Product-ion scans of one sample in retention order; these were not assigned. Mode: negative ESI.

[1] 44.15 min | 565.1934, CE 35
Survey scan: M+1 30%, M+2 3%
mass/charge	Relative intensity
223.090	22
269.137	32
270.109	21
271.234	41
327.164	583
339.172	999
356.077	33
356.796	193
403.203	27
505.353	56
518.154	37
519.077	46
523.267	32
547.443	57

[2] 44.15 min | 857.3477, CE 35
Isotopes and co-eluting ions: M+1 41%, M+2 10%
mass/charge	Relative intensity
357.425	66
481.277	24
501.339	81
509.403	24
519.356	201
523.499	36
551.257	60
579.384	60
619.675	21
651.165	21
663.580	27
677.201	90
679.262	40
680.151	31
681.362	342
694.857	37
695.539	72
717.433	23
735.244	60
766.924	25
771.272	42
795.164	46
797.338	103
813.262	70
815.449	24
821.383	42
825.417	32
827.397	39
837.980	26
839.368	999
840.450	21

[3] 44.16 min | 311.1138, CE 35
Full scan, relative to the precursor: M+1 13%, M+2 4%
mass/charge	Relative intensity
128.862	22
145.094	48
146.955	480
164.953	38
182.957	78
191.138	53
219.164	20
221.059	63
222.931	104
243.120	33
253.037	61
266.995	134
268.003	118
269.247	28
271.087	43
281.200	25
283.072	999
293.166	109
296.240	158

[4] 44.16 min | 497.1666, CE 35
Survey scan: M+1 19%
mass/charge	Relative intensity
149.114	22
151.059	45
153.138	39
162.966	953
164.112	490
171.031	110
171.994	50
176.931	93
177.996	108
189.035	167
190.105	143
195.010	167
196.059	81
213.138	39
213.994	29
219.053	63
220.011	23
231.075	32
232.109	37
237.096	88
238.026	85
255.152	23
273.134	149
274.033	100
304.231	21
316.217	24
325.057	31
326.180	47
333.174	543
334.229	502
438.183	62
454.169	91
479.282	184
480.289	999

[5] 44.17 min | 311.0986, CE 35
mass/charge	Relative intensity
102.942	47
120.885	20
147.018	684
149.125	62
209.105	24
212.899	40
219.119	46
221.023	119
229.220	49
238.998	54
242.977	61
247.164	39
249.017	155
251.109	62
252.254	45
264.076	40
265.122	49
267.062	414
268.076	420
269.280	68
278.913	63
281.140	43
282.122	54
283.152	999
291.187	47
293.180	184
293.968	31
296.147	242

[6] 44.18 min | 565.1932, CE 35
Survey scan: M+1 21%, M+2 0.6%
mass/charge	Relative intensity
223.082	25
269.081	23
270.097	26
271.130	31
327.233	614
339.162	999
356.212	64
356.929	224
403.131	26
505.386	35
518.288	32
518.996	48
546.506	25
547.241	55

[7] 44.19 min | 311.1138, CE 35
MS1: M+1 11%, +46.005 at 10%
mass/charge	Relative intensity
103.049	27
147.014	401
152.863	32
164.985	58
183.007	162
200.172	36
205.019	46
211.088	29
219.086	43
221.167	72
223.180	65
231.040	71
241.117	45
243.166	54
255.174	25
257.109	56
263.032	23
265.794	72
267.128	213
268.126	226
269.195	35
277.214	25
283.234	999
293.179	207
296.232	256

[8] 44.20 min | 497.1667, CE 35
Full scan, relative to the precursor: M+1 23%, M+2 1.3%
mass/charge	Relative intensity
151.149	22
163.053	999
164.103	307
171.050	172
172.025	40
177.044	104
178.052	39
189.045	199
190.119	110
195.067	188
196.129	45
213.004	48
214.173	24
219.136	37
231.068	37
232.252	28
237.124	62
238.217	25
273.035	139
274.097	92
315.015	55
316.179	22
325.022	74
326.156	61
333.119	532
334.109	393
437.153	31
438.194	26
453.329	27
454.247	29
479.161	397
480.248	755

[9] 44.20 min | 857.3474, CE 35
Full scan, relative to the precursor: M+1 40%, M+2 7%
mass/charge	Relative intensity
357.346	70
501.276	41
509.237	20
519.342	207
551.221	34
579.389	131
635.127	23
663.496	32
677.286	60
679.271	26
681.214	367
695.366	78
699.383	20
734.649	27
735.261	78
739.308	31
767.252	31
777.402	33
795.344	44
797.453	198
807.250	21
812.476	25
813.418	67
821.416	62
825.318	30
827.280	63
838.776	181
839.405	999

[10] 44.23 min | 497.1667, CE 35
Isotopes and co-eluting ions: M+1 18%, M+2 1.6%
mass/charge	Relative intensity
163.012	754
163.953	499
170.975	103
172.093	76
177.194	74
178.149	54
189.088	199
190.131	108
194.968	92
196.097	79
214.000	23
220.256	28
231.002	43
232.030	42
237.211	64
238.200	74
273.020	103
274.153	124
315.111	26
316.306	39
325.089	24
326.137	44
333.131	391
334.279	552
437.517	29
438.246	49
454.196	57
480.134	999

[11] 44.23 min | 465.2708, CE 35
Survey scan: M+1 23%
mass/charge	Relative intensity
285.293	290
303.248	999
327.322	39
447.338	380

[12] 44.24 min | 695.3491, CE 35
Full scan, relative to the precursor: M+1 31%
mass/charge	Relative intensity
269.164	132
339.048	21
357.245	31
431.348	23
443.198	27
453.323	119
501.328	44
509.282	77
519.415	209
533.075	35
545.239	81
563.304	44
577.280	22
635.338	95
650.638	30
651.276	150
659.441	84
663.296	100
665.415	42
677.409	999

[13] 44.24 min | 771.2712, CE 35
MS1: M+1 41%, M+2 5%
mass/charge	Relative intensity
251.039	47
336.970	50
433.198	82
457.116	96
459.263	50
490.325	46
501.150	100
531.282	166
535.389	113
573.406	75
577.535	48
578.177	104
579.394	63
591.140	134
595.382	474
603.428	88
609.177	235
627.344	82
639.164	139
641.079	51
649.338	271
651.324	217
669.219	46
675.185	55
677.216	66
681.389	273
683.398	73
699.542	97
711.317	128
716.920	44
721.110	50
727.198	999
735.024	145
739.270	200
749.232	58
753.214	580

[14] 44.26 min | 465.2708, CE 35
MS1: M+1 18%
mass/charge	Relative intensity
285.242	274
303.257	999
317.315	21
327.338	35
447.329	370

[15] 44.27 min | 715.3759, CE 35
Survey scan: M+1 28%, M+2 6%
mass/charge	Relative intensity
315.361	73
327.309	31
377.322	268
477.456	40
489.264	23
521.352	58
538.895	200
539.514	493
579.392	47
635.444	38
653.453	70
655.393	57
671.337	51
679.417	55
697.320	999

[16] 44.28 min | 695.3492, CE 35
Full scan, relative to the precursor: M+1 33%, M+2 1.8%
mass/charge	Relative intensity
269.060	172
357.323	36
403.172	37
415.069	36
431.192	29
433.308	46
453.232	74
483.365	32
501.290	96
509.200	43
519.284	260
533.030	55
545.111	62
563.078	40
575.130	39
607.192	22
635.428	69
645.221	20
650.687	69
651.299	252
659.388	61
663.310	81
665.448	48
677.288	999

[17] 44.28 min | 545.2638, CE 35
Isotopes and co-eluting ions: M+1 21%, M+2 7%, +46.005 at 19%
mass/charge	Relative intensity
425.304	22
511.364	57
527.307	999
529.395	23

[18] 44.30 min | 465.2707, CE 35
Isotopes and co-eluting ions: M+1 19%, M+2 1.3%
mass/charge	Relative intensity
285.329	264
303.243	999
327.315	29
447.279	373

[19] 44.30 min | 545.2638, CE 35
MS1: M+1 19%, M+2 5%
mass/charge	Relative intensity
511.399	54
527.256	999
529.300	28

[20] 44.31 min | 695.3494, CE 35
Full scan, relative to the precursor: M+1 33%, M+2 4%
mass/charge	Relative intensity
269.042	130
403.276	37
415.177	35
431.299	26
433.152	70
453.239	68
483.309	23
495.270	26
501.360	106
509.347	36
518.933	68
519.542	231
533.320	72
545.295	49
559.347	31
563.278	26
575.268	30
615.380	29
633.343	24
634.770	25
635.402	85
651.213	83
659.409	70
663.258	59
665.462	46
677.317	999

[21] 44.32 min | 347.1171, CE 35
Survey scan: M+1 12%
mass/charge	Relative intensity
155.113	186
205.229	112
223.159	50
258.253	40
259.087	599
267.157	999
303.075	449
329.282	139

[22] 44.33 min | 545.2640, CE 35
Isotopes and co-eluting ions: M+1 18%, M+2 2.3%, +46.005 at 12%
mass/charge	Relative intensity
511.313	50
527.259	999
529.366	26

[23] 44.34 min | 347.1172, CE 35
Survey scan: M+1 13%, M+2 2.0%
mass/charge	Relative intensity
155.192	228
205.252	112
223.130	56
258.157	21
259.192	627
267.233	999
303.061	450
328.138	22
329.224	185

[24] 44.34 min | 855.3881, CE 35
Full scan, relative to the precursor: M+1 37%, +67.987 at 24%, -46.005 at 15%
mass/charge	Relative intensity
357.362	74
501.326	47
519.306	182
579.343	38
663.463	32
677.409	50
680.695	35
681.409	312
695.404	42
735.238	30
777.460	35
795.381	26
797.340	64
813.316	23
821.425	38
839.378	999
840.403	21

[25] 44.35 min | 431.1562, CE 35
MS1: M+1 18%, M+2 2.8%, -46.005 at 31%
mass/charge	Relative intensity
136.948	244
161.054	235
214.966	70
268.183	155
269.148	999
294.195	46
311.218	554
316.034	95
317.024	99
337.347	51
350.925	48
370.316	140
373.355	36
385.117	40
386.376	69
387.063	132
388.666	277
397.414	73
400.360	147
403.112	165
413.232	91
416.027	69

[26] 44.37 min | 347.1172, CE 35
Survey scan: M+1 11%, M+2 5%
mass/charge	Relative intensity
102.967	21
155.109	211
205.213	143
223.090	58
258.218	25
259.246	537
267.262	999
303.074	437
329.270	189

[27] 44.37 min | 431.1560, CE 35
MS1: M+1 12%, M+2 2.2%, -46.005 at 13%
mass/charge	Relative intensity
161.041	144
179.121	54
224.841	73
238.922	65
251.231	47
252.823	91
269.228	641
281.192	51
311.219	999
317.101	51
341.346	59
343.199	73
344.089	51
353.330	107
369.280	257
370.136	203
371.406	165
372.336	98
386.979	56
389.189	100
398.847	34
401.440	85
403.380	111
412.893	115
417.462	146

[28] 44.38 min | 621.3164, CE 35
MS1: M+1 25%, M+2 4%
mass/charge	Relative intensity
213.016	35
233.070	23
241.061	56
267.124	37
284.014	880
285.140	816
299.161	45
309.133	121
317.071	21
327.169	54
338.125	28
339.235	35
399.180	154
417.266	27
429.421	21
445.127	29
459.212	48
471.177	57
487.074	33
489.233	445
499.246	50
533.195	26
561.230	869
562.259	22
577.318	51
579.128	999
580.222	75
603.254	221

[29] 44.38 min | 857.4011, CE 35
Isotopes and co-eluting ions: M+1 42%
mass/charge	Relative intensity
501.338	42
519.375	153
579.338	48
663.323	42
677.529	40
681.350	393
695.268	46
739.418	27
768.274	22
769.232	21
777.448	29
795.439	30
797.482	90
813.234	47
821.422	30
838.499	69
839.399	999

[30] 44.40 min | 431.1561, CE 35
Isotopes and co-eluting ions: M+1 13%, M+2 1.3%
mass/charge	Relative intensity
123.162	74
142.023	70
172.909	71
191.044	86
201.146	101
251.086	126
268.090	76
269.253	999
271.167	194
284.265	100
287.273	76
299.107	86
310.893	90
313.388	74
316.947	96
327.194	168
343.251	303
357.296	99
369.356	71
370.431	168
373.448	198
384.725	40
388.349	236
389.286	281
413.289	178
416.114	86
417.127	135

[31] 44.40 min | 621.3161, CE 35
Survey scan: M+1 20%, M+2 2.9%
mass/charge	Relative intensity
213.078	21
239.068	24
267.034	37
284.006	611
285.078	751
286.040	48
309.166	121
311.107	21
326.953	36
329.076	22
399.231	173
445.235	32
447.326	28
459.141	61
461.125	22
471.142	42
489.216	416
491.295	29
499.271	116
561.173	923
577.366	41
579.158	999
580.218	31
585.209	23
603.293	155

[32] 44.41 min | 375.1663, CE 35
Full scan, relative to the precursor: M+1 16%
mass/charge	Relative intensity
145.152	50
150.940	39
187.098	70
195.129	81
201.252	104
205.126	41
206.101	50
209.153	64
217.232	101
269.013	56
273.225	135
282.999	74
287.112	146
289.195	75
293.299	62
295.248	91
301.209	99
313.178	35
315.120	39
323.047	95
327.245	46
329.202	785
331.238	308
333.327	396
334.230	64
337.324	100
339.317	188
345.230	644
347.280	170
356.928	999

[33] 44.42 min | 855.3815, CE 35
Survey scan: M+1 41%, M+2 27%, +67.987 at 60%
mass/charge	Relative intensity
347.232	30
357.435	51
481.278	23
501.392	46
519.400	197
579.398	38
663.440	41
677.496	49
680.173	42
681.503	440
695.357	96
735.236	35
768.335	41
769.335	34
777.494	33
795.405	27
797.351	72
812.630	23
813.464	54
821.385	37
825.158	36
827.334	52
838.785	125
839.426	999
840.522	27

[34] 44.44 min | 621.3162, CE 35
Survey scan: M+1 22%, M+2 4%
mass/charge	Relative intensity
211.017	25
219.122	41
239.128	20
241.177	43
267.172	75
284.005	823
285.171	699
286.183	24
309.105	120
339.223	20
351.106	27
399.150	186
416.915	20
429.319	22
445.135	35
459.148	21
471.109	48
489.105	436
490.181	21
499.242	156
533.362	22
561.188	785
577.207	44
579.115	999
579.990	29
603.311	135

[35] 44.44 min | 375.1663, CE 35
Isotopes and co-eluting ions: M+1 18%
mass/charge	Relative intensity
125.121	65
173.136	200
178.943	61
183.141	167
191.150	80
201.233	48
213.170	145
248.965	65
267.286	80
275.127	80
281.280	210
287.229	984
301.318	90
303.359	56
315.386	220
327.083	306
329.238	830
331.284	570
332.239	75
333.243	138
345.142	345
357.300	999
359.351	70
360.078	280

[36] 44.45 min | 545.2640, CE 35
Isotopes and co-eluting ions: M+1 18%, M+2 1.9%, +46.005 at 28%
mass/charge	Relative intensity
311.065	33
371.272	35
385.233	26
487.283	32
501.089	44
503.182	25
512.258	60
528.309	999
529.277	407
530.208	30

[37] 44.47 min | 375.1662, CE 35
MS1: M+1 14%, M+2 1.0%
mass/charge	Relative intensity
112.961	27
161.075	75
201.055	56
203.102	118
235.000	20
255.073	28
277.276	24
289.297	21
308.201	41
313.187	31
315.355	42
321.112	42
329.043	999
331.399	125
337.201	46
343.306	51
345.359	133
357.246	334
360.056	38

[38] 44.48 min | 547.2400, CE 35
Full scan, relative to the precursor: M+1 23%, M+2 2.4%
mass/charge	Relative intensity
175.034	25
293.226	28
311.088	86
325.165	25
371.219	45
385.239	70
487.383	84
501.013	106
503.343	40
512.342	54
513.358	25
528.275	999
529.273	468
530.309	26

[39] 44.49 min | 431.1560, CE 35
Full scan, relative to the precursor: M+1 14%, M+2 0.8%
mass/charge	Relative intensity
142.941	178
167.828	196
233.217	78
266.926	64
270.066	638
298.299	93
299.324	108
299.931	145
307.185	245
311.964	230
319.061	100
330.020	173
354.227	123
368.217	271
384.983	241
388.387	135
389.365	999
403.799	261
413.487	93

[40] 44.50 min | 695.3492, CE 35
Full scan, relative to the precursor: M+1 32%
mass/charge	Relative intensity
341.419	36
359.381	142
502.391	57
503.505	157
509.342	28
519.422	22
520.404	110
521.411	334
535.212	38
553.381	30
561.361	22
579.460	21
595.453	24
617.344	72
635.262	57
636.392	38
637.361	137
653.278	72
660.351	28
661.444	50
665.151	43
666.593	34
667.362	62
678.490	536
679.393	999

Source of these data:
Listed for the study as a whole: Petroselinum crispum, blank sample
Mass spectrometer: LTQ-FT (Thermo Fisher Scientific)
Sample: cultivar: Paramount; treatment: greenhouse grown, 15N labeled; organism: Petroselinum crispum; tissue: shoot
Study: LC-MS analysis of parsley
